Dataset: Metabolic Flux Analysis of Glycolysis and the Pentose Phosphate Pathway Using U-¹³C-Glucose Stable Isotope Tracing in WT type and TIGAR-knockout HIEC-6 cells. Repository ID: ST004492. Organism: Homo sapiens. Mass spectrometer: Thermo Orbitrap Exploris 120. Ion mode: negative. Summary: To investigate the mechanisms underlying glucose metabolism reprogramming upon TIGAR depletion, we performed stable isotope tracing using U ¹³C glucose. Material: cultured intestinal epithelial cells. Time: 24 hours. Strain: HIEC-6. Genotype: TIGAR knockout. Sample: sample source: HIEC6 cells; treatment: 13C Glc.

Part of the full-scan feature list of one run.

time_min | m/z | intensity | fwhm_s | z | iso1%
4.98 | 201.0255 | 1.7e6 | 13 | - | -
4.99 | 190.9860 | 2.6e5 | 12 | - | -
5.00 | 98.9490 | 1.2e6 | 1 | - | -
5.00 | 82.9541 | 9.1e5 | 1 | - | -
5.00 | 100.9461 | 3.6e5 | 1 | - | -
5.00 | 132.9002 | 2.1e5 | 14 | - | -
5.01 | 191.9839 | 7.0e5 | 4 | - | -
5.02 | 117.9287 | 1.6e6 | 3 | - | -
5.02 | 196.9027 | 4.0e5 | 19 | - | -
5.02 | 192.9114 | 8.7e5 | 4 | - | -
5.02 | 114.9341 | 6.9e5 | 2 | - | -
5.02 | 176.8953 | 6.9e5 | 4 | - | -
5.02 | 304.9791 | 4.8e5 | 31 | - | -
5.03 | 236.9528 | 9.9e5 | 30 | - | -
5.03 | 132.9002 | 2.9e5 | 5 | - | -
5.03 | 284.9196 | 2.6e5 | 3 | - | -
5.03 | 415.1947 | 2.4e5 | 2 | 1 | 23
5.04 | 140.0118 | 1.1e6 | 2 | - | -
5.04 | 296.0517 | 7.2e5 | 3 | 1 | 12
5.04 | 266.9090 | 2.1e5 | 4 | - | -
5.04 | 451.0864 | 1.2e6 | 2 | 1 | 9
5.04 | 330.9873 | 4.0e5 | 2 | 1 | 6
5.04 | 316.0243 | 2.2e5 | 3 | - | -
5.04 | 352.9691 | 2.1e5 | 3 | - | -
5.04 | 272.0076 | 2.1e5 | 2 | - | -
5.05 | 316.9839 | 1.3e6 | 2 | 1 | 12
5.05 | 568.2051 | 8.3e5 | 2 | 1 | 9
5.05 | 299.0262 | 6.8e5 | 2 | 1 | 8
5.05 | 152.9958 | 6.7e5 | 2 | - | -
5.05 | 454.0965 | 5.3e5 | 2 | 1 | 8
5.05 | 201.0711 | 5.1e5 | 3 | 1 | 14
5.05 | 311.9794 | 3.3e5 | 2 | - | -
5.05 | 521.9984 | 2.9e5 | 1 | - | -
5.05 | 277.9527 | 2.6e5 | 2 | - | -
5.05 | 378.0546 | 2.5e5 | 2 | - | -
5.05 | 329.9895 | 2.4e5 | 2 | - | -
5.05 | 556.1647 | 2.3e5 | 2 | - | -
5.05 | 533.0894 | 2.0e5 | 2 | - | -
5.05 | 314.9734 | 5.7e5 | 2 | 1 | 24
5.05 | 78.9590 | 4.9e5 | 3 | - | -
5.05 | 351.9713 | 2.0e5 | 3 | - | -
5.06 | 191.9838 | 6.8e5 | 2 | - | -
5.06 | 168.9894 | 4.5e5 | 2 | - | -
5.06 | 114.9493 | 3.0e5 | 11 | - | -
5.06 | 177.9031 | 2.9e5 | 19 | - | -
5.07 | 117.9287 | 1.6e6 | 3 | - | -
5.07 | 192.9114 | 8.9e5 | 5 | - | -
5.07 | 114.9341 | 6.7e5 | 6 | - | -
5.08 | 118.9269 | 3.9e5 | 4 | - | -
5.09 | 236.9713 | 1.6e6 | 16 | - | -
5.09 | 203.0231 | 2.9e5 | 4 | - | -
5.10 | 117.9287 | 1.4e6 | 2 | - | -
5.10 | 168.9894 | 4.0e5 | 2 | - | -
5.12 | 191.9838 | 6.6e5 | 2 | - | -
5.12 | 118.9269 | 3.7e5 | 2 | - | -
5.12 | 159.9392 | 2.1e5 | 2 | - | -
5.12 | 168.9893 | 4.0e5 | 2 | - | -
5.12 | 480.9850 | 2.7e5 | 9 | - | -
5.13 | 117.9287 | 1.4e6 | 1 | - | -
5.14 | 481.9827 | 3.9e5 | 8 | - | -
5.15 | 118.9269 | 3.5e5 | 2 | - | -
5.15 | 201.0255 | 2.0e6 | 17 | 1 | 8
5.15 | 270.0030 | 2.7e5 | 32 | - | -
5.16 | 191.9839 | 7.3e5 | 4 | - | -
5.16 | 192.9114 | 6.4e5 | 2 | - | -
5.16 | 218.9583 | 3.2e5 | 26 | - | -
5.17 | 211.9292 | 2.4e5 | 13 | - | -
5.17 | 202.0263 | 2.7e5 | 29 | 1 | 22
5.18 | 168.9894 | 4.1e5 | 5 | - | -
5.18 | 117.9287 | 1.4e6 | 3 | - | -
5.19 | 216.9813 | 2.3e5 | 3 | - | -
5.19 | 114.9341 | 6.8e5 | 6 | - | -
5.19 | 159.9392 | 2.3e5 | 4 | 1 | 18
5.20 | 238.9128 | 3.0e5 | 5 | - | -
5.20 | 130.0874 | 2.3e5 | 10 | - | -
5.20 | 350.0404 | 2.2e5 | 3 | 1 | 12
5.20 | 308.0833 | 1.6e6 | 3 | 1 | 27
5.20 | 328.0585 | 5.9e5 | 3 | 1 | 16
5.20 | 361.9962 | 3.4e5 | 3 | 1 | 13
5.20 | 362.9939 | 3.4e5 | 2 | - | -
5.20 | 316.8901 | 2.9e5 | 4 | 1 | 31
5.20 | 330.0653 | 2.6e5 | 3 | 1 | 22
5.20 | 272.0888 | 2.5e5 | 3 | 1 | 20
5.21 | 192.9114 | 8.7e5 | 3 | - | -
5.21 | 118.9269 | 3.7e5 | 5 | - | -
5.21 | 159.9392 | 2.9e5 | 4 | 1 | 15
5.21 | 161.0455 | 3.1e5 | 3 | - | -
5.21 | 311.0934 | 2.5e5 | 3 | - | -
5.22 | 176.8953 | 7.1e5 | 11 | - | -
5.22 | 674.1511 | 3.1e5 | 3 | - | -
5.22 | 177.9031 | 2.8e5 | 8 | - | -
5.22 | 117.9287 | 1.6e6 | 1 | - | -
5.22 | 191.9839 | 6.8e5 | 6 | - | -
5.22 | 669.1343 | 4.2e5 | 3 | 1 | 20
5.24 | 192.9114 | 8.2e5 | 5 | - | -
5.24 | 294.8311 | 2.5e5 | 9 | - | -
5.24 | 117.9287 | 1.4e6 | 5 | - | -
5.25 | 168.9893 | 4.1e5 | 2 | - | -
5.28 | 694.1175 | 2.4e5 | 2 | - | -
5.28 | 201.0255 | 1.5e6 | 13 | - | -
5.28 | 567.0526 | 3.3e5 | 2 | 1 | 15
5.28 | 689.1008 | 3.0e5 | 2 | 1 | 23
5.28 | 572.0694 | 2.7e5 | 2 | - | -
5.29 | 672.1355 | 1.5e6 | 3 | 1 | 14
5.29 | 667.1187 | 1.8e6 | 3 | 1 | 18
5.29 | 540.0539 | 8.4e5 | 3 | 1 | 20
5.29 | 99.9257 | 6.4e5 | 33 | - | -
5.29 | 662.1018 | 3.1e5 | 3 | 1 | 24
5.29 | 549.0841 | 3.0e5 | 3 | - | -
5.29 | 130.0418 | 7.0e5 | 1 | - | -
5.29 | 191.9846 | 5.4e5 | 1 | - | -
5.29 | 168.9894 | 4.2e5 | 6 | - | -
5.30 | 184.9706 | 9.8e5 | 1 | - | -
5.30 | 132.0487 | 1.2e6 | 1 | - | -
5.30 | 229.9672 | 9.8e5 | 1 | - | -
5.30 | 105.0660 | 9.0e5 | 1 | - | -
5.30 | 104.0626 | 8.0e5 | 1 | - | -
5.30 | 200.9864 | 4.1e5 | 2 | - | -
5.30 | 159.9392 | 3.4e5 | 6 | - | -
5.30 | 316.0243 | 3.3e5 | 2 | - | -
5.30 | 318.0765 | 3.2e5 | 4 | - | -
5.30 | 322.0715 | 3.1e5 | 2 | - | -
5.30 | 303.0834 | 2.7e5 | 3 | - | -
5.30 | 309.0762 | 2.6e5 | 2 | - | -
5.30 | 836.1542 | 2.6e5 | 2 | 1 | 30
5.30 | 841.1711 | 2.1e5 | 2 | - | -
5.31 | 231.0986 | 1.5e6 | 2 | 1 | 12
5.31 | 133.0520 | 8.6e5 | 1 | - | -
5.31 | 331.0240 | 2.1e5 | 2 | - | -
5.31 | 187.9810 | 7.8e5 | 1 | - | -
5.31 | 111.0087 | 6.0e5 | 1 | - | -
5.31 | 163.9657 | 4.5e5 | 3 | - | -
5.31 | 361.0515 | 3.7e5 | 3 | - | -
5.31 | 216.0990 | 3.4e5 | 4 | - | -
5.31 | 308.0988 | 3.3e5 | 2 | - | -
5.31 | 353.0319 | 3.3e5 | 3 | - | -
5.31 | 314.1189 | 2.9e5 | 3 | - | -
5.31 | 209.9500 | 2.9e5 | 3 | - | -
5.31 | 134.0473 | 2.7e5 | 10 | - | -
5.32 | 215.9605 | 1.6e6 | 2 | 1 | 10
5.32 | 191.0197 | 1.5e6 | 3 | 1 | 10
5.32 | 193.0264 | 9.7e5 | 2 | 1 | 16
5.32 | 98.0247 | 9.2e5 | 3 | - | -
5.32 | 250.9880 | 8.6e5 | 3 | - | -
5.32 | 354.0299 | 6.5e5 | 2 | - | -
5.32 | 323.9485 | 4.6e5 | 2 | - | -
5.32 | 168.9670 | 4.5e5 | 3 | - | -
5.32 | 341.0763 | 4.4e5 | 3 | - | -
5.32 | 376.0116 | 4.2e5 | 2 | 1 | 34
5.32 | 232.9774 | 4.1e5 | 2 | - | -
5.32 | 140.9812 | 3.7e5 | 2 | - | -
5.32 | 133.0143 | 3.3e5 | 4 | - | -
5.32 | 147.0430 | 3.3e5 | 2 | - | -
5.32 | 406.0018 | 3.3e5 | 2 | - | -
5.32 | 198.9578 | 3.0e5 | 2 | - | -
5.32 | 120.0316 | 2.9e5 | 21 | - | -
5.32 | 205.9947 | 2.7e5 | 2 | - | -
5.32 | 225.9661 | 2.7e5 | 3 | - | -
5.32 | 204.9914 | 2.5e5 | 3 | - | -
5.32 | 109.9340 | 2.3e5 | 2 | - | -
5.32 | 117.9191 | 2.2e5 | 2 | - | -
5.32 | 230.9674 | 2.2e5 | 3 | - | -
5.32 | 542.0424 | 2.1e5 | 3 | - | -
5.32 | 85.0295 | 2.1e5 | 3 | - | -
5.32 | 199.9866 | 2.1e5 | 2 | - | -
5.32 | 97.9313 | 2.0e5 | 3 | - | -
5.32 | 133.0521 | 2.1e6 | 2 | - | -
5.32 | 98.9392 | 1.7e6 | 3 | - | -
5.32 | 84.9387 | 1.7e6 | 3 | - | -
5.32 | 249.9847 | 1.6e6 | 3 | - | -
5.32 | 168.9702 | 1.6e6 | 3 | - | -
5.32 | 186.9777 | 1.5e6 | 3 | - | -
5.32 | 181.9763 | 1.5e6 | 3 | 1 | 10
5.32 | 140.9843 | 1.3e6 | 3 | - | -
5.32 | 201.9813 | 1.3e6 | 3 | 1 | 12
5.32 | 106.0695 | 1.3e6 | 2 | - | -
5.32 | 350.0164 | 1.2e6 | 2 | 1 | 11
5.32 | 352.0232 | 1.2e6 | 2 | 1 | 23
5.32 | 169.9736 | 1.1e6 | 2 | - | -
5.32 | 166.9603 | 1.0e6 | 2 | - | -
5.32 | 318.0910 | 9.5e5 | 2 | - | -
5.32 | 349.0186 | 8.9e5 | 2 | 1 | 15
5.32 | 351.0255 | 8.5e5 | 2 | 1 | 30
5.32 | 337.0630 | 8.2e5 | 3 | 1 | 24
5.32 | 261.9867 | 7.9e5 | 4 | 1 | 12
5.32 | 320.0978 | 7.9e5 | 3 | - | -
5.32 | 116.9209 | 7.2e5 | 3 | - | -
5.32 | 321.1012 | 6.5e5 | 2 | - | -
5.32 | 217.9673 | 6.4e5 | 2 | - | -
5.32 | 203.9880 | 6.0e5 | 2 | - | -
5.32 | 187.9758 | 5.9e5 | 2 | - | -
5.32 | 141.9877 | 5.5e5 | 3 | - | -
5.32 | 371.0006 | 5.0e5 | 3 | - | -
5.32 | 114.9493 | 4.8e5 | 13 | - | -
5.32 | 188.9843 | 4.8e5 | 3 | - | -
5.32 | 225.9814 | 4.7e5 | 3 | - | -
5.32 | 248.9779 | 4.5e5 | 3 | - | -
5.32 | 211.0282 | 4.5e5 | 2 | - | -
5.32 | 138.9493 | 4.4e5 | 3 | - | -
5.32 | 142.9910 | 4.4e5 | 2 | - | -
5.32 | 263.9934 | 4.1e5 | 4 | - | -
5.32 | 137.9653 | 4.1e5 | 3 | - | -
5.32 | 103.9494 | 4.1e5 | 3 | - | -
5.32 | 359.0449 | 4.0e5 | 3 | - | -
5.32 | 132.9235 | 3.9e5 | 2 | - | -
5.32 | 375.0141 | 3.5e5 | 2 | - | -
5.32 | 228.9446 | 3.3e5 | 2 | - | -
5.32 | 237.0914 | 3.1e5 | 2 | - | -
5.32 | 265.1479 | 2.9e5 | 2 | - | -
5.32 | 113.0155 | 2.5e5 | 2 | - | -
5.32 | 325.9551 | 2.2e5 | 2 | - | -
5.32 | 216.9607 | 2.2e5 | 2 | - | -
5.33 | 229.9673 | 2.0e6 | 2 | 1 | 27
5.33 | 203.0866 | 1.9e6 | 3 | - | -
5.33 | 319.0945 | 1.6e6 | 2 | - | -
5.33 | 201.0710 | 1.3e6 | 3 | 1 | 12
5.33 | 246.9712 | 1.2e6 | 3 | - | -
5.33 | 86.9543 | 1.1e6 | 3 | - | -
5.33 | 243.9764 | 1.0e6 | 3 | 1 | 12
5.33 | 339.0696 | 9.5e5 | 3 | 1 | 28
5.33 | 262.9846 | 8.7e5 | 4 | - | -
5.33 | 170.0345 | 5.7e5 | 4 | - | -
5.33 | 373.0075 | 4.8e5 | 3 | 1 | 24
5.33 | 374.0048 | 4.8e5 | 3 | 1 | 25
5.33 | 225.0906 | 4.4e5 | 2 | - | -
5.33 | 264.9913 | 4.3e5 | 2 | 1 | 26
5.33 | 100.0315 | 4.2e5 | 3 | - | -
5.33 | 228.9607 | 4.2e5 | 3 | - | -
5.33 | 195.0510 | 4.2e5 | 3 | - | -
5.33 | 355.0333 | 3.7e5 | 2 | - | -
5.33 | 121.9704 | 3.6e5 | 2 | - | -
5.33 | 322.1044 | 3.2e5 | 3 | - | -
5.33 | 83.9308 | 3.1e5 | 2 | - | -
5.33 | 224.0871 | 2.9e5 | 2 | - | -
5.33 | 356.0365 | 2.7e5 | 2 | - | -
5.33 | 218.9706 | 2.7e5 | 3 | - | -
5.33 | 641.0905 | 2.4e5 | 45 | - | -
5.33 | 140.9560 | 2.3e5 | 2 | - | -
5.33 | 138.9686 | 2.0e5 | 3 | - | -
5.33 | 200.9645 | 2.0e5 | 3 | - | -
5.33 | 372.9633 | 1.7e6 | 2 | 1 | 13
5.33 | 168.0278 | 1.2e6 | 4 | 1 | 12
5.33 | 244.9740 | 3.3e5 | 1 | - | -
5.33 | 113.9263 | 3.0e5 | 3 | - | -
5.33 | 363.0583 | 2.7e5 | 3 | - | -
5.33 | 342.0796 | 2.6e5 | 3 | - | -
5.33 | 203.0561 | 2.5e5 | 2 | - | -
5.33 | 112.0121 | 2.3e5 | 2 | - | -
5.33 | 211.9567 | 2.2e5 | 3 | - | -
5.33 | 111.0088 | 1.1e6 | 1 | - | -
5.33 | 223.0838 | 9.2e5 | 2 | - | -
5.33 | 371.9982 | 5.1e5 | 3 | - | -
5.33 | 92.0345 | 3.2e5 | 4 | - | -
5.33 | 218.0670 | 2.3e5 | 2 | - | -
5.33 | 355.0273 | 2.3e5 | 3 | - | -
5.33 | 343.0831 | 2.1e5 | 2 | - | -
5.34 | 173.0091 | 9.9e5 | 2 | - | -
5.34 | 321.0023 | 7.9e5 | 2 | 1 | 17
5.34 | 134.0369 | 6.4e5 | 1 | - | -
5.34 | 323.0091 | 4.6e5 | 2 | - | -
5.34 | 178.8442 | 2.9e5 | 2 | - | -
5.34 | 430.0017 | 2.5e5 | 2 | - | -
5.34 | 298.1296 | 2.3e5 | 3 | - | -
5.34 | 180.8421 | 2.2e5 | 4 | - | -
5.34 | 154.9986 | 2.1e5 | 1 | - | -
5.34 | 172.0413 | 2.1e5 | 4 | - | -
5.34 | 88.0404 | 9.4e5 | 2 | - | -
5.34 | 82.9541 | 8.2e5 | 1 | - | -
5.34 | 98.9491 | 5.8e5 | 1 | - | -
5.34 | 218.9422 | 4.6e5 | 5 | - | -
5.34 | 115.0037 | 3.4e5 | 3 | - | -
5.35 | 310.0715 | 9.3e5 | 2 | - | -
5.35 | 143.9758 | 3.8e5 | 2 | - | -
5.35 | 426.1617 | 3.5e5 | 3 | 1 | 28
5.35 | 301.0654 | 2.9e5 | 2 | - | -
5.35 | 336.0010 | 2.0e5 | 2 | - | -
5.35 | 134.0370 | 6.8e5 | 2 | - | -
5.35 | 125.9653 | 4.1e5 | 2 | - | -
5.35 | 250.0309 | 2.0e5 | 4 | - | -
5.36 | 248.9689 | 1.1e6 | 4 | 1 | 10
5.36 | 304.9791 | 5.8e5 | 12 | - | -
5.36 | 214.8593 | 4.8e5 | 5 | - | -
5.36 | 325.0246 | 2.6e5 | 2 | - | -
5.36 | 199.8510 | 2.5e5 | 9 | - | -
5.37 | 247.9712 | 6.3e5 | 4 | - | -
5.37 | 316.8901 | 5.8e5 | 3 | 1 | 32
5.37 | 130.0421 | 4.7e5 | 2 | - | -
5.37 | 249.9665 | 2.6e5 | 4 | - | -
5.37 | 118.9269 | 3.7e5 | 3 | - | -
5.37 | 85.0043 | 2.1e5 | 28 | - | -
5.38 | 238.9128 | 3.8e5 | 5 | - | -
5.38 | 225.0993 | 3.7e5 | 3 | - | -
5.38 | 273.8831 | 3.4e5 | 15 | - | -
5.38 | 177.9031 | 3.2e5 | 7 | - | -
5.38 | 176.8953 | 9.3e5 | 6 | - | -
5.38 | 114.9341 | 8.1e5 | 2 | - | -
5.38 | 136.8917 | 1.7e6 | 9 | - | -
5.38 | 117.9287 | 1.7e6 | 2 | 1 | 7
5.38 | 118.9269 | 3.9e5 | 1 | - | -
5.39 | 233.0690 | 2.4e5 | 2 | - | -
5.39 | 192.9114 | 1.1e6 | 2 | - | -
5.39 | 236.9528 | 8.9e5 | 12 | - | -
5.39 | 99.9257 | 3.6e5 | 1 | - | -
5.39 | 132.9002 | 3.2e5 | 9 | - | -
5.39 | 263.0795 | 2.1e5 | 2 | - | -
5.40 | 214.8593 | 3.6e5 | 4 | - | -
5.40 | 118.9269 | 4.3e5 | 10 | - | -
5.40 | 168.9894 | 3.8e5 | 2 | - | -
5.40 | 196.9044 | 3.0e5 | 12 | - | -
5.41 | 192.9114 | 1.0e6 | 4 | - | -
5.42 | 117.9287 | 1.6e6 | 2 | - | -
5.42 | 114.9341 | 7.4e5 | 2 | - | -
5.43 | 217.0030 | 4.2e5 | 20 | 1 | 10
5.43 | 345.1415 | 2.4e5 | 3 | - | -
5.44 | 168.9893 | 4.2e5 | 2 | - | -
5.45 | 323.1460 | 3.6e5 | 11 | - | -
5.46 | 114.9341 | 6.7e5 | 3 | - | -
5.46 | 116.9725 | 2.7e5 | 2 | - | -
5.47 | 190.0632 | 2.6e5 | 2 | 1 | 18
5.47 | 188.0565 | 3.0e5 | 2 | 1 | 12
5.47 | 481.9829 | 2.2e5 | 9 | - | -
5.47 | 117.9287 | 1.6e6 | 5 | - | -
5.48 | 192.9114 | 1.0e6 | 3 | - | -
5.48 | 191.9839 | 7.2e5 | 4 | - | -
5.49 | 99.9257 | 3.8e5 | 6 | - | -
5.49 | 178.0542 | 3.8e5 | 1 | - | -
5.50 | 174.0408 | 9.9e5 | 2 | 1 | 11
5.50 | 211.9292 | 2.8e5 | 9 | - | -
5.50 | 114.0197 | 2.4e5 | 2 | - | -
5.50 | 317.9768 | 2.2e5 | 10 | - | -
5.50 | 273.9661 | 2.0e5 | 2 | - | -
5.50 | 176.0475 | 1.1e6 | 2 | - | -
5.50 | 114.9341 | 7.1e5 | 2 | - | -
5.50 | 177.0508 | 2.5e5 | 2 | - | -
5.50 | 179.0578 | 2.1e5 | 2 | - | -
5.51 | 238.9688 | 2.5e5 | 20 | - | -
5.51 | 119.0260 | 9.7e5 | 1 | - | -
5.52 | 191.9838 | 7.2e5 | 2 | - | -
5.52 | 198.9340 | 2.3e5 | 1 | - | -
5.52 | 236.9769 | 4.4e5 | 20 | - | -
5.52 | 76.0396 | 2.8e5 | 2 | - | -
5.52 | 121.0328 | 3.8e5 | 2 | - | -
5.53 | 216.9446 | 1.7e6 | 2 | 1 | 7
5.53 | 99.0087 | 6.4e5 | 1 | - | -
5.53 | 120.0294 | 5.3e5 | 2 | - | -
5.53 | 99.9257 | 3.3e5 | 2 | - | -
5.53 | 174.0164 | 2.6e5 | 2 | - | -
5.53 | 198.9340 | 2.5e5 | 1 | - | -
5.54 | 214.8593 | 8.2e5 | 2 | - | -
5.54 | 78.9590 | 4.6e5 | 1 | - | -
5.55 | 480.1835 | 6.2e5 | 3 | 1 | 19
5.55 | 132.9002 | 3.5e5 | 10 | - | -
5.56 | 179.8921 | 1.3e6 | 1 | - | -
5.56 | 135.8948 | 7.2e5 | 8 | - | -
5.56 | 99.9257 | 3.2e5 | 3 | - | -
5.56 | 305.5436 | 2.6e5 | 2 | 2 | 30
5.56 | 302.5335 | 2.5e5 | 2 | - | -
5.56 | 306.5469 | 2.1e5 | 2 | - | -
5.56 | 214.8593 | 1.5e6 | 2 | - | -
5.56 | 636.0830 | 9.2e5 | 2 | 1 | 18
5.56 | 199.8510 | 7.7e5 | 2 | - | -
5.56 | 634.0763 | 7.5e5 | 2 | 1 | 41
5.56 | 218.8519 | 7.4e5 | 3 | 1 | 13
5.56 | 714.0265 | 6.8e5 | 1 | 1 | 15
5.56 | 197.9027 | 6.1e5 | 2 | - | -
5.56 | 364.9677 | 5.1e5 | 2 | - | -
5.56 | 712.0192 | 5.1e5 | 1 | 1 | 40
5.56 | 705.9993 | 4.8e5 | 1 | 1 | 29
5.56 | 181.9001 | 4.7e5 | 2 | - | -
5.56 | 719.0432 | 3.8e5 | 1 | 1 | 24
5.56 | 273.9417 | 3.7e5 | 2 | - | -
5.56 | 164.9050 | 3.3e5 | 1 | - | -
5.56 | 610.0876 | 3.2e5 | 2 | - | -
5.56 | 159.9392 | 3.0e5 | 14 | 1 | 14
5.56 | 194.9003 | 3.0e5 | 1 | - | -
5.56 | 711.0162 | 2.8e5 | 1 | - | -
5.56 | 639.0930 | 2.7e5 | 2 | 1 | 49
5.56 | 215.8595 | 2.3e5 | 3 | - | -
5.56 | 100.9336 | 2.2e5 | 3 | - | -
5.56 | 669.0124 | 2.2e5 | 2 | - | -
5.56 | 198.8932 | 2.2e5 | 1 | - | -
5.56 | 178.9053 | 2.0e5 | 2 | - | -
5.57 | 349.9033 | 1.6e6 | 2 | 1 | 15
5.57 | 193.9033 | 1.6e6 | 2 | - | -
5.57 | 78.9590 | 1.3e6 | 2 | - | -
5.57 | 269.9316 | 1.3e6 | 2 | - | -
5.57 | 178.8843 | 1.2e6 | 2 | - | -
5.57 | 172.0008 | 1.1e6 | 2 | - | -
5.57 | 222.9016 | 8.8e5 | 1 | - | -
5.57 | 197.8950 | 8.0e5 | 2 | 1 | 12
5.57 | 203.0866 | 7.9e5 | 2 | - | -
5.57 | 628.0562 | 7.2e5 | 2 | 1 | 22
5.57 | 268.9160 | 6.1e5 | 2 | - | -
5.57 | 270.9228 | 5.8e5 | 2 | - | -
5.57 | 345.0089 | 5.3e5 | 2 | - | -
5.57 | 168.9893 | 5.1e5 | 3 | - | -
5.57 | 235.9049 | 4.8e5 | 2 | - | -
5.57 | 641.1013 | 4.6e5 | 2 | 1 | 26
5.57 | 253.9155 | 4.6e5 | 2 | - | -
5.57 | 201.0710 | 4.3e5 | 3 | - | -
